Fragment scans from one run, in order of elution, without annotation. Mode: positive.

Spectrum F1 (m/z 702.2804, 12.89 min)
- 355.1283; 100
- 299.1117; 54
- 359.0876; 46
- 223.0998; 44
- 285.0583; 32
- 429.1615; 23
- 356.1307; 23
- 225.0799; 22
- 371.1622; 21
- 357.1281; 18

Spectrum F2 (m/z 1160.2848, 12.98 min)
- 1148.8810; 100
- 1149.8756; 86
- 1150.8843; 38
- 1151.9022; 14
- 1149.7769; 5
- 1141.8599; 5
- 1150.0366; 5
- 1155.7651; 4

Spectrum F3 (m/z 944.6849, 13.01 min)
- 595.4714; 100
- 496.3788; 49
- 284.2745; 35
- 413.3350; 27
- 596.4828; 24
- 726.5853; 20
- 613.4756; 19
- 256.2688; 15
- 312.2110; 15
- 238.2555; 13

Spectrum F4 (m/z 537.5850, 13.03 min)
- 282.3268; 100
- 283.3342; 23
- 299.3596; 16
- 281.3433; 10
- 300.3696; 6
- 284.3358; 5
- 176.1486; 3
- 250.2649; 3
- 285.0418; 3
- 461.3419; 3

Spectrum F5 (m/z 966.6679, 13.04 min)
- 853.6354; 100
- 175.1620; 62
- 754.5560; 55
- 633.5997; 52
- 235.1642; 47
- 367.1512; 47
- 449.3919; 46
- 532.3348; 42
- 810.6133; 42
- 153.0992; 42

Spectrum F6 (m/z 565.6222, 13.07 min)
- 282.3271; 100
- 310.3685; 65
- 327.3928; 24
- 299.3545; 22
- 281.3396; 15
- 309.3747; 12
- 520.3516; 8
- 123.0971; 8
- 563.4728; 7
- 495.3729; 7

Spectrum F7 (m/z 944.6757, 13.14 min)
- 595.4712; 100
- 496.3843; 39
- 497.3930; 37
- 284.2680; 35
- 514.3871; 32
- 613.4881; 32
- 596.4710; 24
- 813.6474; 18
- 213.1206; 17
- 614.4771; 17

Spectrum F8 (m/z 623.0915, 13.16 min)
- 540.0972; 100
- 478.0682; 48
- 456.0614; 30
- 476.0788; 26
- 558.1086; 25
- 394.0331; 24
- 290.9747; 17
- 205.0014; 16
- 541.0915; 14
- 458.0608; 14

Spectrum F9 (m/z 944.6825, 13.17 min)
- 496.3843; 100
- 595.4719; 97
- 596.4732; 79
- 726.5833; 67
- 284.2729; 54
- 413.3267; 50
- 613.4874; 40
- 256.2694; 32
- 514.4000; 32
- 314.2610; 30

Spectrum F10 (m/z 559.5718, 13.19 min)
- 557.5201; 100
- 131.0955; 49
- 253.1726; 40
- 433.1628; 36
- 233.1229; 36
- 397.2802; 35
- 193.0348; 34
- 225.1311; 34
- 390.1392; 34
- 375.2000; 33

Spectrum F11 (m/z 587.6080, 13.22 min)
- 123.0328; 100
- 585.3569; 97
- 287.1319; 87
- 113.0824; 87
- 96.0770; 85
- 123.0629; 82
- 173.0308; 80
- 275.0869; 71
- 531.5288; 69
- 329.1477; 68

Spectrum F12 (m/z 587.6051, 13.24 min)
- 584.3787; 100
- 197.1582; 96
- 187.1720; 91
- 132.0885; 82
- 558.1188; 80
- 526.2563; 78
- 207.1680; 70
- 311.1954; 70
- 510.2211; 70
- 141.1254; 67

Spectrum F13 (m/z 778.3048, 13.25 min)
- 355.1303; 100
- 359.0902; 55
- 285.0581; 34
- 223.1015; 33
- 299.1107; 32
- 429.1610; 26
- 357.1302; 24
- 371.1613; 23
- 300.1198; 21
- 301.1109; 19

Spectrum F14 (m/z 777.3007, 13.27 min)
- 355.1298; 100
- 299.1116; 59
- 356.1339; 42
- 359.0931; 28
- 429.1621; 27
- 357.1306; 27
- 371.1615; 26
- 223.1011; 20
- 285.0571; 18
- 225.0799; 18

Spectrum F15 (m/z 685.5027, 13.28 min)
- 247.1629; 100
- 683.3937; 97
- 225.0880; 91
- 431.1678; 90
- 682.3856; 86
- 226.0865; 77
- 496.3438; 70
- 212.0900; 63
- 351.2559; 62
- 359.0823; 62

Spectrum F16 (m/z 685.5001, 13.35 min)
- 609.4995; 100
- 553.4280; 95
- 225.0828; 67
- 552.4222; 62
- 497.3556; 56
- 343.2231; 55
- 165.1546; 54
- 359.0767; 53
- 193.1155; 51
- 610.5196; 50

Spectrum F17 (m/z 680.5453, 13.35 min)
- 495.3495; 100
- 551.4207; 82
- 607.4932; 57
- 663.5725; 29
- 552.4265; 26
- 439.2869; 20
- 608.4965; 19
- 496.3507; 19
- 664.5596; 16
- 440.2700; 9

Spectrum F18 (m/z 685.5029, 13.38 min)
- 609.5052; 100
- 553.4416; 77
- 496.3543; 71
- 497.3589; 55
- 223.1085; 52
- 221.1210; 49
- 552.4223; 40
- 666.5861; 39
- 665.5836; 39
- 407.2176; 37

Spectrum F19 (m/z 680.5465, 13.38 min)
- 495.3511; 100
- 551.4235; 98
- 607.4924; 93
- 663.5654; 44
- 608.4997; 37
- 552.4217; 32
- 496.3497; 32
- 439.2816; 30
- 664.5751; 22
- 553.4147; 11

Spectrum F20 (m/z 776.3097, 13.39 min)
- 355.1298; 100
- 299.1109; 54
- 371.1653; 33
- 223.0998; 33
- 359.0889; 32
- 356.1301; 29
- 429.1569; 24
- 285.0586; 20
- 225.0834; 19
- 357.1281; 15

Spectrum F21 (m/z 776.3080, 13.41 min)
- 355.1325; 100
- 299.1132; 67
- 359.0891; 47
- 223.1013; 34
- 356.1313; 31
- 371.1653; 31
- 429.1617; 24
- 285.0579; 24
- 357.1293; 17
- 360.0928; 15

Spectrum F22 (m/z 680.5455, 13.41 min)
- 495.3539; 100
- 551.4229; 83
- 607.4916; 70
- 663.5637; 43
- 496.3579; 33
- 552.4288; 30
- 664.5678; 25
- 608.4950; 25
- 439.2803; 21
- 497.3560; 11

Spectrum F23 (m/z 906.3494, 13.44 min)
- 429.1585; 100
- 355.1312; 69
- 299.1118; 56
- 239.1347; 53
- 359.0893; 39
- 356.1324; 31
- 430.1660; 29
- 167.0822; 28
- 225.0844; 25
- 431.1620; 24

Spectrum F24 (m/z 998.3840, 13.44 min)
- 355.1318; 100
- 371.1660; 48
- 359.0870; 43
- 356.1324; 36
- 429.1649; 35
- 299.1112; 31
- 225.0815; 24
- 357.1355; 22
- 445.1928; 17
- 430.1609; 17

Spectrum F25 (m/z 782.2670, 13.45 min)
- 357.1298; 100
- 299.1141; 67
- 355.1303; 55
- 356.1334; 55
- 358.1282; 45
- 361.0822; 42
- 300.1158; 38
- 431.1548; 37
- 360.0841; 36
- 359.1193; 36

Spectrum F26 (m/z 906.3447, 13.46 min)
- 355.1299; 100
- 429.1646; 85
- 239.1347; 84
- 299.1122; 62
- 359.0895; 45
- 225.0819; 38
- 356.1324; 37
- 167.0836; 34
- 430.1581; 31
- 357.1234; 22

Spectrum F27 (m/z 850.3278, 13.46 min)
- 355.1315; 100
- 359.0865; 31
- 356.1302; 24
- 299.1100; 22
- 357.1327; 21
- 371.1649; 19
- 285.0547; 19
- 223.1005; 19
- 373.1546; 17
- 429.1559; 16

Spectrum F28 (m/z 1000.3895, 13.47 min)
- 355.1294; 100
- 359.0880; 37
- 356.1301; 34
- 299.1125; 27
- 429.1656; 27
- 371.1593; 27
- 372.1672; 19
- 357.1326; 19
- 373.1544; 17
- 430.1670; 16

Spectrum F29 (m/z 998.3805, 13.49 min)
- 355.1305; 100
- 299.1113; 48
- 371.1614; 47
- 359.0884; 41
- 429.1622; 38
- 445.1944; 30
- 223.0993; 28
- 356.1339; 22
- 430.1615; 22
- 372.1658; 21

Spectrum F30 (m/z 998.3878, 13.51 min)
- 355.1276; 100
- 359.0887; 74
- 299.1167; 55
- 429.1586; 46
- 371.1625; 46
- 356.1295; 36
- 360.0878; 33
- 357.1294; 28
- 445.1913; 26
- 223.1013; 22

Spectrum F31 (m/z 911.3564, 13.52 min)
- 355.1293; 100
- 239.1352; 84
- 299.1122; 65
- 429.1664; 59
- 359.0875; 58
- 240.1364; 58
- 356.1272; 55
- 357.1279; 54
- 361.0879; 51
- 167.0822; 49

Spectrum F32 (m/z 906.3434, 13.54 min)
- 355.1307; 100
- 429.1602; 100
- 239.1356; 88
- 359.0903; 71
- 299.1111; 69
- 356.1325; 41
- 430.1610; 31
- 221.1235; 23
- 360.0912; 22
- 167.0839; 21

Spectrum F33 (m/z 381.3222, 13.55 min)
- 291.2190; 100
- 336.2809; 86
- 234.1550; 50
- 112.0925; 45
- 279.2208; 35
- 225.2008; 26
- 379.3362; 24
- 180.1357; 22
- 236.1624; 17
- 235.1834; 17

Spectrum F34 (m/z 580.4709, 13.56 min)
- 380.3023; 100
- 282.3263; 35
- 299.3521; 31
- 338.2281; 23
- 148.0587; 20
- 301.1128; 20
- 201.0919; 19
- 374.0860; 19
- 348.2037; 18
- 578.5209; 17

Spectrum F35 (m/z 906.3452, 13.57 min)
- 355.1297; 100
- 429.1600; 85
- 239.1358; 65
- 359.0880; 58
- 299.1115; 41
- 356.1303; 30
- 430.1631; 29
- 225.0798; 27
- 167.0839; 26
- 357.1288; 22

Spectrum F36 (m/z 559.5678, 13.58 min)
- 340.3075; 100
- 322.2993; 84
- 209.2249; 38
- 358.3198; 33
- 132.0886; 27
- 225.1174; 26
- 167.1130; 25
- 95.1008; 23
- 96.0616; 22
- 125.1206; 22

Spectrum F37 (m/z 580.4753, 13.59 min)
- 578.7714; 100
- 299.3574; 81
- 238.1630; 72
- 563.5263; 72
- 380.2655; 65
- 282.3263; 60
- 179.0278; 54
- 315.2378; 54
- 423.2666; 54
- 223.1131; 52

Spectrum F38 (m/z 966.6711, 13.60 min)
- 853.6369; 100
- 423.2813; 85
- 238.9914; 79
- 507.1954; 79
- 489.3070; 70
- 211.0643; 69
- 359.2258; 67
- 964.7570; 64
- 345.1713; 62
- 545.5745; 62

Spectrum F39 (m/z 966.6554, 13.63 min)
- 427.2669; 100
- 812.3242; 81
- 908.0977; 80
- 676.5718; 72
- 609.4283; 71
- 175.0665; 68
- 157.0552; 65
- 948.7510; 65
- 854.6340; 63
- 787.1566; 62

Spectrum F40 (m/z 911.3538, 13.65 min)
- 355.1288; 100
- 299.1125; 88
- 239.1340; 80
- 431.1610; 73
- 356.1267; 68
- 429.1616; 67
- 357.1261; 62
- 359.0897; 61
- 225.0815; 52
- 430.1604; 51

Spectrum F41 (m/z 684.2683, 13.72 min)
- 359.0917; 100
- 429.1678; 58
- 430.1602; 41
- 355.1293; 40
- 239.1326; 33
- 341.0784; 26
- 360.0873; 24
- 342.0821; 24
- 682.3829; 24
- 299.1123; 22

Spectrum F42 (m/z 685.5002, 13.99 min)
- 239.1337; 100
- 682.3780; 82
- 365.0352; 62
- 249.0297; 59
- 197.1101; 56
- 273.2033; 54
- 481.2956; 54
- 208.9322; 53
- 243.0526; 52
- 567.5153; 52

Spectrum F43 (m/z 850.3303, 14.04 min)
- 355.1320; 100
- 356.1304; 72
- 299.1108; 61
- 371.1636; 40
- 359.0859; 39
- 429.1594; 29
- 223.1015; 28
- 445.1910; 27
- 357.1272; 19
- 285.0521; 18

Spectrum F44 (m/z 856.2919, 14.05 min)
- 357.1328; 100
- 299.1012; 79
- 356.1299; 73
- 175.0654; 72
- 258.9790; 64
- 216.9578; 59
- 239.1323; 58
- 358.1326; 57
- 226.9921; 49
- 365.0383; 49

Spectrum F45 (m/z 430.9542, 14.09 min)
- 158.9906; 100
- 226.9882; 55
- 429.3274; 12
- 189.0788; 12
- 157.0161; 9
- 227.9900; 8
- 267.2153; 8
- 294.0393; 8
- 148.9819; 8
- 292.2493; 7

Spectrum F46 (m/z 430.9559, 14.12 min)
- 158.9904; 100
- 226.9910; 88
- 233.0855; 8
- 137.0937; 8
- 159.9897; 8
- 131.0310; 7
- 227.9977; 6
- 279.2006; 5
- 161.0501; 5
- 248.0405; 5

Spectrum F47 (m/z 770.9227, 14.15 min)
- 226.9891; 100
- 362.9842; 23
- 430.9856; 12
- 158.9894; 11
- 294.9866; 8
- 227.9968; 3
- 363.9863; 3
- 498.9806; 2

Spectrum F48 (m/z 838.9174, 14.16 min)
- 226.9888; 100
- 362.9879; 41
- 430.9868; 38
- 294.9849; 9
- 158.9915; 7
- 498.9791; 6
- 227.9939; 4
- 216.9557; 3
- 566.9854; 3

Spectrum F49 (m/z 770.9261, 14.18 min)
- 226.9897; 100
- 362.9887; 25
- 430.9906; 18
- 158.9901; 15
- 294.9907; 10
- 227.9921; 4
- 498.9909; 3

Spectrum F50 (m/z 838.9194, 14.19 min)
- 226.9903; 100
- 362.9859; 39
- 430.9861; 35
- 294.9884; 11
- 158.9912; 10
- 498.9913; 6
- 566.9876; 4
- 227.9922; 3
- 431.9886; 2

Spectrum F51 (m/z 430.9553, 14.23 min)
- 158.9911; 100
- 226.9886; 53
- 137.0969; 11
- 387.2505; 8
- 299.2177; 5
- 389.2487; 4
- 312.3441; 4
- 202.0449; 4
- 324.2251; 4
- 311.3450; 4

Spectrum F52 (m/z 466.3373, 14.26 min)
- 325.3285; 100
- 326.3325; 29
- 294.3276; 21
- 121.1222; 5
- 140.9810; 4
- 404.3316; 4
- 99.0930; 3
- 301.2100; 3
- 149.1568; 3
- 97.0240; 3

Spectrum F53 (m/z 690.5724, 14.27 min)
- 549.5795; 100
- 550.5826; 37
- 551.5889; 11
- 280.3106; 9
- 226.9902; 6
- 239.2776; 6
- 237.2588; 5
- 109.1172; 4
- 135.1393; 3
- 111.1363; 3

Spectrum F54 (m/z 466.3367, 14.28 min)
- 325.3279; 100
- 326.3328; 24
- 294.3267; 15
- 173.0457; 5
- 95.0978; 4
- 295.3289; 4
- 98.9989; 4
- 403.3330; 3
- 121.1197; 3
- 327.3327; 3

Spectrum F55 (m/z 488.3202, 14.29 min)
- 445.3074; 100
- 325.3303; 36
- 446.3140; 21
- 365.3315; 19
- 427.2979; 11
- 444.4244; 9
- 326.3373; 7
- 248.0348; 6
- 196.0479; 6
- 450.8770; 5

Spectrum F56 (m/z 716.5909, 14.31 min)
- 575.6006; 100
- 577.6130; 52
- 576.6010; 34
- 578.6170; 14
- 265.2957; 10
- 237.2594; 6
- 164.0335; 6
- 339.3507; 6
- 280.3118; 6
- 219.2483; 5

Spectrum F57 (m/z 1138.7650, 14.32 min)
- 1134.8855; 100
- 870.9796; 73
- 436.1311; 73
- 630.5659; 72
- 1104.4755; 69
- 469.1458; 65
- 375.9234; 63
- 312.2094; 62
- 549.5862; 59
- 544.9575; 57

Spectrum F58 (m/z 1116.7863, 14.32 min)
- 567.4325; 100
- 698.5497; 65
- 585.4441; 60
- 880.6855; 46
- 568.4478; 38
- 486.3588; 35
- 881.6848; 29
- 256.2314; 22
- 786.5958; 22
- 468.3451; 20

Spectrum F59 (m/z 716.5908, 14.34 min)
- 575.5997; 100
- 576.6061; 49
- 577.6182; 38
- 578.6129; 13
- 280.3049; 7
- 311.3064; 7
- 237.2654; 6
- 550.5842; 6
- 135.1396; 5
- 313.3220; 5

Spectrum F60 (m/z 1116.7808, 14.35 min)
- 567.4297; 100
- 585.4409; 83
- 698.5534; 64
- 568.4385; 48
- 880.6980; 43
- 532.4257; 40
- 985.7562; 35
- 468.3550; 34
- 767.5987; 30
- 768.5765; 26

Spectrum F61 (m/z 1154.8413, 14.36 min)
- 1152.8586; 100
- 714.5626; 90
- 623.4999; 85
- 1137.9147; 75
- 843.6149; 75
- 1136.9041; 63
- 624.5107; 56
- 844.6307; 47
- 736.5973; 44
- 524.4143; 40

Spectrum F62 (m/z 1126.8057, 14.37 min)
- 595.4650; 100
- 496.3833; 53
- 596.4842; 43
- 284.2715; 39
- 708.5649; 31
- 497.3863; 23
- 213.1259; 19
- 103.1419; 19
- 613.4739; 19
- 285.2749; 18

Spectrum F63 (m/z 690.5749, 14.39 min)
- 549.5779; 100
- 550.5837; 52
- 239.2751; 12
- 551.5960; 10
- 237.2609; 9
- 280.3092; 8
- 97.1155; 4
- 313.3236; 4
- 311.3088; 3
- 282.3295; 3

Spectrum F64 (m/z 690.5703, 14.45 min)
- 549.5782; 100
- 550.5825; 35
- 551.5820; 16
- 237.2651; 10
- 121.1212; 8
- 239.2722; 7
- 280.3156; 6
- 189.1142; 5
- 135.1387; 5
- 95.1012; 5

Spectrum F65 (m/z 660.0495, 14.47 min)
- 325.3260; 100
- 162.1068; 48
- 326.3289; 24
- 247.0989; 21
- 173.0484; 18
- 141.0767; 11
- 133.9964; 11
- 534.6068; 9
- 548.7883; 9
- 96.0655; 9

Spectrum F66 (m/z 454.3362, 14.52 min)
- 313.3253; 100
- 282.3291; 20
- 314.3315; 18
- 210.0300; 14
- 106.0692; 10
- 286.0317; 8
- 148.0796; 7
- 237.0493; 7
- 120.0962; 7
- 152.0850; 7

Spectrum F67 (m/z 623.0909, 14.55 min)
- 540.0971; 100
- 478.0702; 40
- 476.0716; 32
- 558.1082; 31
- 394.0347; 26
- 414.0474; 22
- 456.0627; 20
- 332.0064; 14
- 541.0969; 13
- 416.0443; 12

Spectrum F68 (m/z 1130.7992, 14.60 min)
- 595.4702; 100
- 613.4829; 62
- 726.5849; 60
- 908.7227; 47
- 496.3807; 33
- 596.4719; 32
- 795.6284; 30
- 727.5856; 28
- 813.6312; 23
- 614.4930; 22

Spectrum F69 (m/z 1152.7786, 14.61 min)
- 597.4753; 100
- 1139.6166; 91
- 330.2092; 88
- 427.2544; 85
- 763.8854; 80
- 1020.9233; 80
- 678.3893; 77
- 622.1398; 76
- 815.0406; 76
- 757.0166; 74

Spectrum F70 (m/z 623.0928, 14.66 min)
- 540.0972; 100
- 478.0702; 37
- 558.1099; 37
- 394.0360; 26
- 476.0711; 23
- 456.0635; 19
- 414.0470; 18
- 416.0443; 14
- 332.0106; 13
- 352.0189; 11

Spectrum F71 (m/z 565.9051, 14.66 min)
- 256.2712; 100
- 284.2695; 64
- 201.1541; 33
- 413.3305; 23
- 205.1561; 22
- 330.2198; 20
- 312.2058; 20
- 512.3629; 15
- 159.1369; 13
- 231.1349; 13

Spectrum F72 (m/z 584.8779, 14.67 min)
- 535.8823; 100
- 256.2673; 83
- 468.8520; 69
- 535.3737; 65
- 536.3768; 64
- 575.9085; 47
- 491.8593; 43
- 526.3741; 42
- 520.8647; 41
- 284.2661; 38

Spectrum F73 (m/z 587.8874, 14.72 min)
- 585.4236; 100
- 584.9189; 84
- 535.3712; 39
- 536.3713; 35
- 535.8842; 31
- 256.2708; 26
- 585.9084; 20
- 558.1167; 20
- 512.8794; 19
- 284.2673; 18

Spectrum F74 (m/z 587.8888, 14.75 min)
- 585.4238; 100
- 584.9232; 89
- 535.8794; 41
- 535.3807; 34
- 585.9177; 33
- 256.2697; 21
- 517.8679; 14
- 536.3922; 14
- 468.8593; 13
- 526.3772; 13

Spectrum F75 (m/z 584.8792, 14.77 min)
- 535.3752; 100
- 535.8817; 49
- 526.3718; 35
- 256.2735; 31
- 284.2704; 29
- 443.7908; 24
- 526.8715; 20
- 469.3479; 19
- 491.8523; 19
- 536.3807; 18

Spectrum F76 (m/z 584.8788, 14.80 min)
- 535.3789; 100
- 535.8770; 42
- 256.2733; 28
- 491.8532; 28
- 536.3776; 23
- 526.3708; 21
- 576.4222; 20
- 526.8727; 20
- 284.2674; 17
- 575.9133; 14

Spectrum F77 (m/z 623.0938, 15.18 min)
- 540.0955; 100
- 478.0685; 38
- 558.1102; 35
- 394.0361; 26
- 476.0721; 22
- 456.0617; 22
- 416.0400; 17
- 414.0444; 16
- 541.1001; 14
- 332.0075; 13

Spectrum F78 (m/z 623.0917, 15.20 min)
- 540.0959; 100
- 478.0691; 40
- 558.1089; 33
- 394.0363; 26
- 476.0719; 23
- 456.0641; 21
- 414.0475; 16
- 332.0084; 14
- 416.0415; 13
- 352.0198; 11

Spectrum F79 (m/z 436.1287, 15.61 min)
- 224.1154; 100
- 178.1018; 54
- 179.1071; 21
- 206.1038; 15
- 381.9972; 12
- 110.0896; 12
- 389.1910; 12
- 103.0824; 11
- 194.1765; 11
- 136.0859; 11

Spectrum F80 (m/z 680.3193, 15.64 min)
- 622.1302; 100
- 218.1412; 13
- 513.2630; 9
- 218.1596; 8
- 171.1013; 7
- 645.6713; 7
- 356.1994; 7
- 224.1163; 6
- 513.7650; 6
- 623.1365; 6

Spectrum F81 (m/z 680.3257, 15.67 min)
- 622.1360; 100
- 131.1041; 13
- 114.0717; 12
- 355.6902; 9
- 218.1446; 8
- 319.2173; 7
- 446.1903; 6
- 162.0799; 6
- 338.1721; 6
- 606.2837; 6

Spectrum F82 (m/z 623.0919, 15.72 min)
- 623.0916; 100
- 540.0569; 93
- 478.0341; 34
- 558.0705; 31
- 394.0072; 23
- 476.0392; 21
- 456.0314; 17
- 416.0106; 15
- 414.0164; 14
- 331.9855; 13

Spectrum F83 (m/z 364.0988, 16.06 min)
- 152.0703; 100
- 153.0763; 11
- 135.0408; 10
- 97.0339; 7
- 233.0694; 5
- 207.1429; 5
- 196.0005; 5
- 308.9978; 4
- 291.1686; 4
- 341.0949; 4

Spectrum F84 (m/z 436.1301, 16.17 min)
- 178.0916; 100
- 224.1007; 97
- 306.0194; 16
- 206.0893; 15
- 288.0104; 11
- 276.9339; 9
- 216.9297; 8
- 260.1303; 8
- 152.0713; 8
- 158.0242; 8

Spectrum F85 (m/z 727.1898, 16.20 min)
- 152.0712; 100
- 364.1006; 34
- 153.0694; 10
- 154.0750; 6
- 135.0424; 5
- 622.0970; 5
- 365.0944; 4
- 97.0517; 4
- 436.4865; 4
- 702.8448; 3

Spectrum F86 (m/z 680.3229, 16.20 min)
- 622.0880; 100
- 152.0670; 16
- 623.0801; 10
- 680.3330; 8
- 364.0974; 7
- 669.7750; 7
- 634.1638; 7
- 485.7166; 6
- 528.2752; 6
- 664.3176; 5

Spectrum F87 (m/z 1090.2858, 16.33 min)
- 364.0965; 100
- 152.0705; 50
- 727.1964; 13
- 728.1948; 10
- 365.1131; 8
- 852.5917; 7
- 386.0865; 5
- 885.1345; 5
- 434.0856; 5
- 576.1162; 4

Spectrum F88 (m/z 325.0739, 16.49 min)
- 97.0382; 100
- 113.0433; 40
- 136.0746; 24
- 148.0520; 20
- 152.0703; 12
- 98.9956; 10
- 227.0840; 10
- 163.0634; 8
- 178.0738; 8
- 125.0465; 8

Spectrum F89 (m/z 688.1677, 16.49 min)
- 152.0719; 100
- 364.1013; 29
- 153.0709; 11
- 135.0430; 3
- 595.9918; 3
- 293.1694; 3
- 622.0906; 3
- 136.0731; 3
- 561.3325; 3
- 340.1227; 3

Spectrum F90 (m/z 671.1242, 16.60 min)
- 347.0587; 100
- 152.0714; 17
- 235.0189; 16
- 623.0963; 14
- 348.0505; 9
- 120.9769; 8
- 376.1743; 6
- 622.0719; 6
- 489.1884; 5
- 651.3349; 5

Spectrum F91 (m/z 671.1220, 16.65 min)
- 347.0582; 100
- 152.0715; 33
- 623.0989; 13
- 235.0129; 10
- 349.0615; 7
- 250.9933; 6
- 497.9931; 6
- 501.0911; 6
- 572.0909; 5
- 206.0566; 5

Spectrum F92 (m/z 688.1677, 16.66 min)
- 152.0712; 100
- 364.0950; 16
- 135.0455; 10
- 399.0491; 8
- 601.6471; 7
- 97.0382; 6
- 363.0299; 6
- 252.1540; 6
- 170.0996; 5
- 381.0524; 5

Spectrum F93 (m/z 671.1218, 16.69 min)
- 347.0577; 100
- 152.0711; 24
- 623.0916; 22
- 348.0637; 18
- 112.0566; 9
- 308.1539; 7
- 98.0398; 6
- 429.1727; 6
- 329.0546; 6
- 346.0897; 6

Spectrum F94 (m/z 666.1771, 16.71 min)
- 622.0852; 100
- 97.0389; 33
- 325.0765; 29
- 623.0989; 15
- 152.0715; 15
- 213.0385; 14
- 540.0607; 9
- 420.1602; 8
- 224.0977; 7
- 112.0600; 7

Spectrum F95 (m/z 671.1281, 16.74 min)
- 347.0598; 100
- 152.0702; 30
- 623.0817; 13
- 112.0643; 10
- 119.0248; 8
- 348.0632; 8
- 147.0870; 8
- 399.0565; 7
- 559.0786; 7
- 266.1362; 7

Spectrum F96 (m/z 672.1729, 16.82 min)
- 152.0720; 100
- 347.0637; 39
- 348.1071; 12
- 358.9636; 9
- 235.0178; 9
- 404.0717; 8
- 600.3058; 6
- 171.0647; 6
- 312.0939; 6
- 369.2388; 6

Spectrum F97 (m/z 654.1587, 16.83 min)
- 136.0734; 100
- 622.0777; 20
- 137.0808; 15
- 227.0894; 15
- 97.0378; 13
- 654.1674; 10
- 348.1008; 10
- 195.0173; 8
- 360.9774; 8
- 98.9961; 8

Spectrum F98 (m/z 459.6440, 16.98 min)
- 152.0707; 100
- 136.0747; 52
- 112.0617; 32
- 348.1045; 12
- 347.0511; 12
- 135.0447; 11
- 232.1035; 8
- 250.1154; 8
- 218.1369; 7
- 208.0848; 7

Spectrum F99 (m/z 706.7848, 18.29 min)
- 628.2570; 100
- 627.7531; 94
- 706.7798; 75
- 618.7516; 60
- 636.7677; 55
- 619.2531; 51
- 658.7559; 38
- 612.7525; 35
- 603.7422; 34
- 676.2841; 34

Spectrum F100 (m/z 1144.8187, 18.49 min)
- 726.5303; 100
- 595.4269; 94
- 613.4335; 56
- 908.6500; 54
- 727.5373; 53
- 909.6614; 40
- 596.4287; 38
- 284.2491; 37
- 496.3467; 35
- 813.5590; 32

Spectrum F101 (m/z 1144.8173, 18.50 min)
- 595.4293; 100
- 726.5264; 64
- 613.4353; 50
- 908.6467; 42
- 727.5443; 39
- 795.5652; 38
- 496.3473; 34
- 614.4457; 33
- 909.6501; 32
- 596.4330; 32

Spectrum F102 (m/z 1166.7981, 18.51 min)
- 1166.8008; 100
- 595.4233; 24
- 132.0791; 16
- 614.4396; 16
- 727.5284; 15
- 613.4340; 13
- 651.1897; 13
- 795.5662; 12
- 1136.7931; 11
- 551.3502; 11

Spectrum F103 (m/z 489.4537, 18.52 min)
- 444.3914; 100
- 489.4550; 46
- 445.3959; 40
- 446.3895; 12
- 226.1360; 8
- 444.3379; 7
- 167.1021; 6
- 226.1091; 6
- 224.1210; 6
- 185.0741; 6

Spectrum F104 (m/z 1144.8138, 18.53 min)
- 595.4256; 100
- 613.4360; 68
- 726.5291; 50
- 908.6555; 47
- 596.4278; 39
- 795.5587; 33
- 727.5364; 31
- 909.6571; 27
- 532.3826; 27
- 514.3576; 25

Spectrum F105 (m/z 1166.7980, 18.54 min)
- 1166.7997; 100
- 595.4205; 13
- 596.4346; 13
- 795.5850; 7
- 727.5392; 7
- 813.5633; 7
- 613.4514; 6
- 496.3606; 6
- 797.5723; 6
- 532.3639; 6

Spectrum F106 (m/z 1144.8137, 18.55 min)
- 595.4253; 100
- 613.4381; 76
- 726.5308; 67
- 908.6536; 50
- 596.4286; 34
- 496.3475; 30
- 795.5643; 28
- 909.6619; 28
- 514.3620; 27
- 813.5720; 26

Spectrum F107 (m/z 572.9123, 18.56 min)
- 256.2501; 100
- 219.1532; 68
- 284.2478; 68
- 173.1440; 40
- 312.1854; 33
- 201.1388; 28
- 330.1979; 22
- 132.1125; 21
- 213.1070; 19
- 257.2587; 19

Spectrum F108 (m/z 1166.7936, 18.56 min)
- 1166.7969; 100
- 595.4204; 8
- 596.4334; 6
- 726.5356; 6
- 614.4468; 4
- 727.5344; 4
- 908.6512; 4
- 909.6559; 4
- 613.4319; 3
- 728.5544; 3

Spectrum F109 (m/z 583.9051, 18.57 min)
- 256.2505; 100
- 284.2507; 56
- 219.1546; 56
- 558.0671; 29
- 496.3453; 22
- 173.1417; 21
- 285.2523; 21
- 201.1429; 20
- 413.2969; 17
- 312.1839; 17

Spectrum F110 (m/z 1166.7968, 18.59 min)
- 1166.7897; 100
- 595.4229; 8
- 726.5312; 6
- 496.3473; 6
- 613.4329; 5
- 596.4262; 5
- 727.5447; 5
- 909.6517; 4
- 614.4406; 4
- 910.6597; 4

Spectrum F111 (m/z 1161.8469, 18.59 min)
- 595.4246; 100
- 908.6599; 85
- 613.4398; 72
- 726.5363; 61
- 909.6635; 46
- 813.5856; 39
- 1013.7144; 38
- 795.5614; 32
- 596.4316; 27
- 727.5424; 26

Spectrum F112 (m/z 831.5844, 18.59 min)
- 595.4197; 100
- 284.2461; 83
- 496.3486; 82
- 256.2547; 66
- 497.3449; 39
- 413.3014; 31
- 726.5392; 24
- 596.4264; 23
- 514.3495; 22
- 213.1059; 21

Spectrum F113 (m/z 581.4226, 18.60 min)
- 256.2513; 100
- 219.1556; 55
- 284.2504; 52
- 201.1414; 23
- 173.1477; 22
- 496.3472; 20
- 257.2576; 16
- 288.1837; 15
- 132.1169; 14
- 231.1187; 13

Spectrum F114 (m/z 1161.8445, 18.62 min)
- 595.4230; 100
- 613.4387; 98
- 726.5313; 95
- 908.6577; 79
- 795.5621; 51
- 1013.7136; 44
- 909.6585; 44
- 596.4260; 39
- 727.5250; 37
- 813.5634; 36

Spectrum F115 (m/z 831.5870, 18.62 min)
- 595.4304; 100
- 284.2498; 89
- 496.3490; 71
- 256.2523; 55
- 596.4349; 49
- 213.1074; 39
- 514.3649; 27
- 201.1423; 27
- 285.2532; 22
- 726.5367; 21

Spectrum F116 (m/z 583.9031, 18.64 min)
- 256.2520; 100
- 284.2469; 80
- 219.1525; 52
- 173.1438; 27
- 257.2548; 20
- 201.1446; 19
- 413.3038; 15
- 514.3645; 14
- 220.1601; 13
- 312.1806; 13

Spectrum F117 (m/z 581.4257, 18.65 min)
- 256.2519; 100
- 284.2459; 60
- 219.1548; 48
- 173.1448; 30
- 201.1438; 30
- 257.2538; 18
- 330.1888; 16
- 413.3091; 15
- 514.3578; 15
- 132.1157; 12

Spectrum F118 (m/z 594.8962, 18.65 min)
- 256.2516; 100
- 594.8968; 60
- 284.2504; 36
- 538.3533; 21
- 441.2685; 17
- 152.0692; 11
- 257.2527; 11
- 219.1504; 9
- 554.3611; 9
- 285.2640; 7

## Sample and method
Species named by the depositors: Colostethus panamansis
MS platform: maXis
Study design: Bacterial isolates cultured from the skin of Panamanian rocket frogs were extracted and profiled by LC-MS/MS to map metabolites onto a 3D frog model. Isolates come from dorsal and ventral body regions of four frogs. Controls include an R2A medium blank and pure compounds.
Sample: extract: ethyl acetate; setting: dorsal skin; medium: R2A broth
Data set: 3D molecular cartography of the Panamanian rocket frog Colostethus panamansis (Dendrobatidae)
Keywords: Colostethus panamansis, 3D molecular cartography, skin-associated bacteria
